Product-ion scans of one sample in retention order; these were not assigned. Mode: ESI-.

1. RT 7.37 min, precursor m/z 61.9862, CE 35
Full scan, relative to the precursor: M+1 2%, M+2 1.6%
abundant [30-100%]: 60.9911 / 61.9863

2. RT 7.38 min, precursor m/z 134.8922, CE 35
abundant [30-100%]: 134.8922
less abundant [10-30%]: 91.0481
low abundance [0-10%]: 73.0182 / 74.0216 / 75.0065 / 90.0448 / 99.9233 / 117.0274 / 118.0114 / 133.0146

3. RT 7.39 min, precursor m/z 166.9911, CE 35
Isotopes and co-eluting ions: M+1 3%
abundant [30-100%]: 68.9936
low abundance [0-10%]: 69.9969 / 166.9911

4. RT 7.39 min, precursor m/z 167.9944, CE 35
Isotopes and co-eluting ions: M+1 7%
abundant [30-100%]: 68.9936
low abundance [0-10%]: 69.9969 / 124.0128

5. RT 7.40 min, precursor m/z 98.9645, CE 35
abundant [30-100%]: 57.0326 / 59.0117 / 60.9910
low abundance [0-10%]: 59.0086

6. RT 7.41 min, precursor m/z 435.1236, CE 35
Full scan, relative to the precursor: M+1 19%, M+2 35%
abundant [30-100%]: 101.0220 / 159.0640 / 161.0432 / 219.0853 / 279.1063 / 435.1230
less abundant [10-30%]: 73.0273 / 83.0115 / 117.0531 / 157.0477

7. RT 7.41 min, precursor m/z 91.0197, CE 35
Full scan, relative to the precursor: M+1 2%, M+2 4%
abundant [30-100%]: 74.9886 / 91.0198
low abundance [0-10%]: 59.9652 / 75.9599 / 75.9881

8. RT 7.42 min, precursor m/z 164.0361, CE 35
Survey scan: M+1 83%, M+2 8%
abundant [30-100%]: 149.0070
less abundant [10-30%]: 100.0380
low abundance [0-10%]: 63.9604 / 72.0069 / 76.9680 / 77.0044 / 79.9551 / 92.9990 / 121.0271 / 164.0358

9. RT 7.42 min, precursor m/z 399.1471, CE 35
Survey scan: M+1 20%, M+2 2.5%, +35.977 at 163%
abundant [30-100%]: 71.0117 / 73.0273 / 83.0116 / 97.0271 / 101.0221
less abundant [10-30%]: 59.0118 / 159.0638 / 161.0430
low abundance [0-10%]: 113.0220 / 115.0377

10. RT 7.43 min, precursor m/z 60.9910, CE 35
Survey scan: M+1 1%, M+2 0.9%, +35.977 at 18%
abundant [30-100%]: 60.9911

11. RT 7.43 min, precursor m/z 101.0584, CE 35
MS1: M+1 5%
abundant [30-100%]: 101.0585
low abundance [0-10%]: 56.9938 / 57.0326 / 60.9911 / 73.0272 / 78.9192

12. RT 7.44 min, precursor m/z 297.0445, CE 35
abundant [30-100%]: 149.0071 / 264.9820 / 297.0445
less abundant [10-30%]: 281.0130
low abundance [0-10%]: 120.0100 / 150.0067 / 223.0261 / 265.9823 / 282.0138 / 282.9927

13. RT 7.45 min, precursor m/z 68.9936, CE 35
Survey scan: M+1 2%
abundant [30-100%]: 68.9936
low abundance [0-10%]: 50.0016

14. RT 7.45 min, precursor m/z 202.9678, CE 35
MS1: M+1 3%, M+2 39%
abundant [30-100%]: 102.0537 / 128.0330 / 145.0958 / 146.0434
less abundant [10-30%]: 88.9504
low abundance [0-10%]: 69.0301 / 74.0226 / 87.0543 / 159.1391 / 168.0253

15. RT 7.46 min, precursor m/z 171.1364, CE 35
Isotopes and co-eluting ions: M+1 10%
abundant [30-100%]: 171.1366
less abundant [10-30%]: 78.9568
low abundance [0-10%]: 96.9577 / 96.9672 / 127.0492 / 127.0741 / 128.0334 / 128.0693 / 136.8610

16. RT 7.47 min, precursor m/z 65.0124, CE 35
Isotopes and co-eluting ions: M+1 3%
abundant [30-100%]: 65.0124
low abundance [0-10%]: 64.0046

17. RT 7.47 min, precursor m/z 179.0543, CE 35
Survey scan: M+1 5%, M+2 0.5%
abundant [30-100%]: 60.0345 / 90.0448 / 91.0481 / 119.0478 / 161.0433 / 163.0376 / 179.0540
less abundant [10-30%]: 85.0272 / 89.0221 / 134.0620

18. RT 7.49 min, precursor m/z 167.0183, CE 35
abundant [30-100%]: 68.9936
low abundance [0-10%]: 124.0128 / 167.0186

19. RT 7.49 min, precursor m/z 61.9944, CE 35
abundant [30-100%]: 60.9911 / 61.9863

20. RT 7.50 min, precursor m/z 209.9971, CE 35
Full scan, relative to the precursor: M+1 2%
abundant [30-100%]: 58.9940 / 68.9936 / 104.9994 / 166.0521 / 166.9911
less abundant [10-30%]: 78.9568 / 80.9631 / 82.0431 / 104.9932 / 121.0271

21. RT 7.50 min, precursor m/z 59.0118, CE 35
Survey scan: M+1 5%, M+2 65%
abundant [30-100%]: 59.0118
low abundance [0-10%]: 57.9736

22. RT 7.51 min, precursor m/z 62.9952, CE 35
abundant [30-100%]: 61.9863
low abundance [0-10%]: 62.9953

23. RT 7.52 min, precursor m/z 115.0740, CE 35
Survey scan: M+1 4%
abundant [30-100%]: 115.0741
less abundant [10-30%]: 71.0117 / 83.0116
low abundance [0-10%]: 52.0053 / 59.0118 / 71.0480 / 100.9964

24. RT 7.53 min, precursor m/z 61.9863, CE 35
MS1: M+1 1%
abundant [30-100%]: 60.9910 / 61.9863

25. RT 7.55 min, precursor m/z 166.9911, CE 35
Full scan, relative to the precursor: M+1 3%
abundant [30-100%]: 68.9936
low abundance [0-10%]: 124.0128 / 166.9912

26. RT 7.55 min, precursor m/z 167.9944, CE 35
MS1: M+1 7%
abundant [30-100%]: 68.9936
low abundance [0-10%]: 69.9969 / 124.0128

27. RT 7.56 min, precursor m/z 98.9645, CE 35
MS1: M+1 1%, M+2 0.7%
abundant [30-100%]: 57.0325 / 59.0117 / 60.9910
less abundant [10-30%]: 75.9437

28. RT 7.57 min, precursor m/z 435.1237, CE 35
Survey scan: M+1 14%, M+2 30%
abundant [30-100%]: 101.0221 / 117.0532 / 219.0841 / 279.1060 / 435.1257
less abundant [10-30%]: 71.0115 / 71.0186 / 97.0071 / 159.0641 / 161.0430

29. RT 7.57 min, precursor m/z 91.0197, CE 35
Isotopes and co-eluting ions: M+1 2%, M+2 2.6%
abundant [30-100%]: 74.9886 / 91.0198
low abundance [0-10%]: 59.9652 / 75.9600 / 75.9880 / 76.9678

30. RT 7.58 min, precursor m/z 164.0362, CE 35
abundant [30-100%]: 149.0071
low abundance [0-10%]: 63.9604 / 75.0066 / 76.9681 / 79.9551 / 91.0198 / 92.9990 / 100.0380 / 121.0271 / 164.0359

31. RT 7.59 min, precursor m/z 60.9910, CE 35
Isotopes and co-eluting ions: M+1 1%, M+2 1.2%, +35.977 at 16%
abundant [30-100%]: 60.9911
low abundance [0-10%]: 59.9833

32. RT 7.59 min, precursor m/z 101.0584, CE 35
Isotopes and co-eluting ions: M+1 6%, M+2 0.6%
abundant [30-100%]: 101.0585
low abundance [0-10%]: 56.9937 / 60.9910

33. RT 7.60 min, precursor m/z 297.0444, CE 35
abundant [30-100%]: 149.0071 / 264.9820 / 297.0445
less abundant [10-30%]: 281.0134
low abundance [0-10%]: 120.0099 / 150.0063 / 223.0252 / 265.9822 / 282.0135 / 282.9935

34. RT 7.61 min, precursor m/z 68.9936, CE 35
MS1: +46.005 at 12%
abundant [30-100%]: 68.9936
low abundance [0-10%]: 50.0017

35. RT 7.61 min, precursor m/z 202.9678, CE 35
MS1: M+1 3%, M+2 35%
abundant [30-100%]: 102.0537 / 128.0329 / 145.0958 / 146.0434
less abundant [10-30%]: 74.0224 / 167.0188
low abundance [0-10%]: 73.0271 / 88.9500 / 159.1384 / 168.0252

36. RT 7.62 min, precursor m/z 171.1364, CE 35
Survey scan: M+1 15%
abundant [30-100%]: 171.1365
less abundant [10-30%]: 78.9568
low abundance [0-10%]: 96.9579 / 96.9672 / 127.0231 / 127.0492 / 127.0740 / 128.0257 / 128.0690 / 134.8630

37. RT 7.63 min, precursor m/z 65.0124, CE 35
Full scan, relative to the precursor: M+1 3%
abundant [30-100%]: 65.0124
low abundance [0-10%]: 64.0046

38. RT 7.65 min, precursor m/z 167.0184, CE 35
abundant [30-100%]: 68.9936
less abundant [10-30%]: 124.0129 / 167.0186
low abundance [0-10%]: 69.9970 / 96.0181

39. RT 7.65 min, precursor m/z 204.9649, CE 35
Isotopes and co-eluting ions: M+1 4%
abundant [30-100%]: 75.0338 / 102.0537 / 128.0328 / 145.0956 / 146.0433
less abundant [10-30%]: 116.0966 / 130.0396 / 160.0863 / 161.0897 / 167.0183

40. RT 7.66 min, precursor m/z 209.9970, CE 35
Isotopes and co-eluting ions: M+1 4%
abundant [30-100%]: 68.9935 / 95.9737 / 104.9994 / 130.0852 / 166.0521 / 166.9918
less abundant [10-30%]: 58.9940 / 104.9931 / 173.0910 / 175.0973

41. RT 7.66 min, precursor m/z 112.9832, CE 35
abundant [30-100%]: 68.9936
low abundance [0-10%]: 112.9833

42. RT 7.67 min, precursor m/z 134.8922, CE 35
abundant [30-100%]: 134.8922
less abundant [10-30%]: 91.0481
low abundance [0-10%]: 73.0182 / 74.0217 / 75.0066 / 89.0222 / 90.0449 / 99.9233 / 107.0477 / 118.0115

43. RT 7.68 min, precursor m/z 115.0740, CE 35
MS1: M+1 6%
abundant [30-100%]: 115.0741
less abundant [10-30%]: 71.0117 / 83.0116
low abundance [0-10%]: 59.0117 / 69.9972 / 110.0652

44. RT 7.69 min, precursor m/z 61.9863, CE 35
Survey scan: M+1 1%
abundant [30-100%]: 60.9911 / 61.9863

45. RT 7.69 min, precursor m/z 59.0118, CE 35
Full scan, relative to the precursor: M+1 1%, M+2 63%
abundant [30-100%]: 59.0118
low abundance [0-10%]: 57.9737

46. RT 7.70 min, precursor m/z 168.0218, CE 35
abundant [30-100%]: 68.9936
less abundant [10-30%]: 124.0128
low abundance [0-10%]: 69.9969 / 96.0180 / 125.0165 / 142.0233 / 168.0227

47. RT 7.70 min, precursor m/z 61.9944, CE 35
abundant [30-100%]: 60.9911 / 61.9863

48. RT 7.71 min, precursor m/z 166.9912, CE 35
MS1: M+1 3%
abundant [30-100%]: 68.9936
less abundant [10-30%]: 124.0128
low abundance [0-10%]: 69.9969 / 96.0181 / 166.9913

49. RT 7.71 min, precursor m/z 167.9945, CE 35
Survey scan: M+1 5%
abundant [30-100%]: 68.9936
less abundant [10-30%]: 124.0128
low abundance [0-10%]: 69.9969 / 96.0180 / 125.0165

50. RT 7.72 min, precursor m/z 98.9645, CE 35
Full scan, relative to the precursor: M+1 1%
abundant [30-100%]: 57.0325 / 60.9910
less abundant [10-30%]: 59.0115
low abundance [0-10%]: 78.8778

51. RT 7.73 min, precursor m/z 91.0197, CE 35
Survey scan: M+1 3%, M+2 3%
abundant [30-100%]: 74.9886 / 91.0198
low abundance [0-10%]: 59.9653 / 75.9600 / 75.9881 / 76.9678

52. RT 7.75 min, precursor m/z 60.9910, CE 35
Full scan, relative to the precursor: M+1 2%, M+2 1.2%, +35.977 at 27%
abundant [30-100%]: 60.9911
low abundance [0-10%]: 59.9832

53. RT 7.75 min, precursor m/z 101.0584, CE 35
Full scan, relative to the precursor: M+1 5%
abundant [30-100%]: 101.0585
low abundance [0-10%]: 56.9938 / 60.9909

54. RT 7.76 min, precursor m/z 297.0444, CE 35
abundant [30-100%]: 149.0071 / 264.9820 / 281.0134 / 297.0444
less abundant [10-30%]: 120.0100 / 282.9920
low abundance [0-10%]: 150.0068 / 223.0251 / 265.9832 / 282.0147

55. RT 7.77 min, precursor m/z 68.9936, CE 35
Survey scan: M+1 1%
abundant [30-100%]: 68.9936
low abundance [0-10%]: 50.0016

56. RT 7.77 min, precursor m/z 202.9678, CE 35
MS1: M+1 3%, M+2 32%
abundant [30-100%]: 102.0537 / 128.0328 / 145.0958
less abundant [10-30%]: 73.0273 / 74.0500 / 116.0968 / 146.0436 / 158.0797
low abundance [0-10%]: 75.0339 / 160.0867

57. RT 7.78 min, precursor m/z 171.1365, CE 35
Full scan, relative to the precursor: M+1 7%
abundant [30-100%]: 171.1366
less abundant [10-30%]: 78.9568
low abundance [0-10%]: 96.9578 / 96.9672 / 127.0228 / 127.0489 / 127.0740 / 128.0693 / 134.8629 / 136.8604

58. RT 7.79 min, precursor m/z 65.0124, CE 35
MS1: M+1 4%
abundant [30-100%]: 65.0124
low abundance [0-10%]: 64.0046

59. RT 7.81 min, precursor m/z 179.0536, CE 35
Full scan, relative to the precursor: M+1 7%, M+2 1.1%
abundant [30-100%]: 85.0272 / 89.0221 / 161.0431 / 179.0538
less abundant [10-30%]: 59.0118 / 71.0117 / 90.0447 / 91.0481 / 131.0325
low abundance [0-10%]: 60.0345

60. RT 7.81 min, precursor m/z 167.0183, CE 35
abundant [30-100%]: 68.9936
low abundance [0-10%]: 124.0128 / 167.0184

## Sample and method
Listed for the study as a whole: Human (Intestinal bacteria), Mouse (Intestinal bacteria), Bacteroides (B.fragilis and B.thetaiotaomicron)
MS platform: Thermo Q-Exactive HF
Time: 24 h
Material: microbial cells
Method: HILIC-HRMS
Treatment: 13C-labelled inulin tracer
Dataset: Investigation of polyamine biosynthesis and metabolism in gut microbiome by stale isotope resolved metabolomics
